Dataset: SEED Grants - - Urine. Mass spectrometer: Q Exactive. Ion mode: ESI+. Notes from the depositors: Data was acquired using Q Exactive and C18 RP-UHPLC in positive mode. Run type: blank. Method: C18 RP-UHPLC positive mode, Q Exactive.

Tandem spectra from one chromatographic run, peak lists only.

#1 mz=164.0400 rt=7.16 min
major [over 20%]	84.960, 102.970, 116.997, 135.008, 141.025, 164.041
minor [up to 20%]	56.965, 98.987, 100.076, 105.033, 116.966, 120.981, 139.029, 139.982

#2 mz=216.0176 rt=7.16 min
major [over 20%]	72.081, 89.964, 131.985, 132.969, 149.996, 175.975, 191.983, 193.002
minor [up to 20%]	107.974, 135.007, 145.978, 163.988, 177.030, 188.000

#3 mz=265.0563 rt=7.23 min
major [over 20%]	144.992, 163.003
minor [up to 20%]	61.040, 84.960, 98.986, 116.997, 130.050, 135.008, 177.967, 181.013, 205.024, 210.004

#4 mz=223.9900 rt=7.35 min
major [over 20%]	84.960, 144.992, 155.974, 163.003
minor [up to 20%]	61.040, 98.987, 113.964, 116.997, 135.008, 159.969, 177.954, 177.970, 181.013, 200.972

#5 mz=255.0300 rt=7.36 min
major [over 20%]	98.986, 116.997, 135.008, 152.974, 159.019, 170.984, 177.029, 194.996
minor [up to 20%]	83.022, 134.963, 195.040, 213.006

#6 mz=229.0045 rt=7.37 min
major [over 20%]	158.988, 201.010
minor [up to 20%]	83.022, 115.982, 141.959, 142.943, 151.039, 157.992, 168.972, 182.999, 184.964, 186.982

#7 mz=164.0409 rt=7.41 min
major [over 20%]	84.960, 102.970, 116.997, 135.008, 141.025, 164.041
minor [up to 20%]	56.965, 98.986, 100.076, 105.033, 116.966, 120.981, 139.029, 139.982

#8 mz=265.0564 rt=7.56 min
major [over 20%]	144.992, 163.003
minor [up to 20%]	84.960, 98.987, 102.970, 116.997, 130.050, 135.008, 177.967, 181.013, 205.024, 210.004

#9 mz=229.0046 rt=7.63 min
major [over 20%]	158.988, 201.010
minor [up to 20%]	70.065, 115.982, 141.959, 142.943, 157.992, 168.972, 182.998, 184.965, 186.983

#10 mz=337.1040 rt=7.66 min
major [over 20%]	224.902, 337.104
minor [up to 20%]	61.040, 209.939, 254.033

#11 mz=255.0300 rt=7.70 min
major [over 20%]	98.986, 116.997, 135.008, 152.974, 159.019, 170.984, 177.029, 194.995, 213.006
minor [up to 20%]	83.022, 134.963, 195.040

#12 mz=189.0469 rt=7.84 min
major [over 20%]	119.030, 147.025, 165.036
minor [up to 20%]	61.040, 84.045, 128.071, 129.055, 130.050, 137.041, 146.081, 148.027, 161.052, 179.063

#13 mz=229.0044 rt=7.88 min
major [over 20%]	158.988, 201.010
minor [up to 20%]	70.065, 141.959, 142.943, 157.992, 159.988, 168.972, 182.999, 184.966, 186.983, 200.013

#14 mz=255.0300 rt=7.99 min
major [over 20%]	98.987, 116.997, 135.008, 152.974, 159.019, 170.984, 177.029, 194.996, 213.006
minor [up to 20%]	83.022, 134.963, 195.040

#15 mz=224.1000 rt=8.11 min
major [over 20%]	61.040, 84.960, 144.992, 155.975, 163.003, 177.956, 200.972
minor [up to 20%]	90.948, 113.964, 116.997, 135.007, 159.969, 177.968, 181.013

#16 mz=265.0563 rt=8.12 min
major [over 20%]	144.992, 163.003
minor [up to 20%]	61.040, 84.960, 98.986, 101.986, 116.997, 135.008, 177.967, 181.013, 205.024

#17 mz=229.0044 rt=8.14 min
major [over 20%]	158.988, 201.010
minor [up to 20%]	141.959, 142.943, 157.992, 168.972, 182.999, 184.965, 186.982

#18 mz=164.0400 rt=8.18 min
major [over 20%]	84.960, 102.970, 116.997, 135.007, 139.982, 141.025, 164.041
minor [up to 20%]	56.965, 98.986, 100.076, 105.033, 116.966, 120.981, 139.029

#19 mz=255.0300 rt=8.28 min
major [over 20%]	98.986, 116.997, 135.008, 152.974, 159.019, 170.984, 177.029, 194.996
minor [up to 20%]	83.022, 134.963, 195.039, 213.006

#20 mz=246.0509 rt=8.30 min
major [over 20%]	84.960, 144.992, 163.003
minor [up to 20%]	61.040, 98.987, 101.986, 102.970, 116.997, 135.008, 181.013, 185.949, 203.915, 205.024

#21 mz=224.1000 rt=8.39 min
major [over 20%]	61.040, 84.960, 144.992, 155.975, 163.003, 177.955, 200.972
minor [up to 20%]	113.964, 114.066, 116.997, 135.008, 177.969, 178.097, 181.014

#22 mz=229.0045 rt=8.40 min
major [over 20%]	158.988, 201.010
minor [up to 20%]	141.959, 147.117, 151.039, 157.992, 168.972, 182.999, 184.965, 186.983

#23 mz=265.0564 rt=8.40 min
major [over 20%]	144.992, 163.003
minor [up to 20%]	61.040, 84.960, 98.987, 101.986, 102.970, 116.997, 135.008, 177.967, 181.013, 205.024

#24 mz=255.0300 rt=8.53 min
major [over 20%]	98.987, 116.997, 135.008, 152.974, 159.019, 170.984, 177.030, 194.996
minor [up to 20%]	83.022, 134.963, 195.040, 213.006

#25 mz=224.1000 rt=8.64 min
major [over 20%]	61.040, 84.960, 144.992, 155.974, 163.003, 200.972, 224.103
minor [up to 20%]	98.987, 113.964, 114.066, 116.997, 135.008, 177.956, 181.013

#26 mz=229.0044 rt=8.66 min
major [over 20%]	158.988, 201.010
minor [up to 20%]	70.065, 115.982, 147.117, 157.992, 168.972, 183.000, 184.965, 186.983

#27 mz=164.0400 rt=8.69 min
major [over 20%]	84.960, 102.970, 116.997, 135.008, 141.025, 164.041
minor [up to 20%]	98.986, 100.076, 105.033, 116.966, 120.981, 139.029, 139.982, 144.992

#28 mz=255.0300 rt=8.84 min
major [over 20%]	98.986, 116.997, 135.008, 152.974, 159.019, 170.984, 177.029, 194.995, 213.006
minor [up to 20%]	74.931, 83.022, 134.963, 195.039

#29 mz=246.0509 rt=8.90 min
major [over 20%]	144.992, 163.003
minor [up to 20%]	61.040, 84.960, 98.987, 101.986, 102.970, 116.997, 135.008, 181.013, 185.948, 203.915, 205.024

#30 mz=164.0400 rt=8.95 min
major [over 20%]	84.960, 102.970, 116.997, 135.008, 139.982, 141.025, 164.041
minor [up to 20%]	56.965, 98.987, 100.076, 105.033, 116.966, 120.981, 139.029
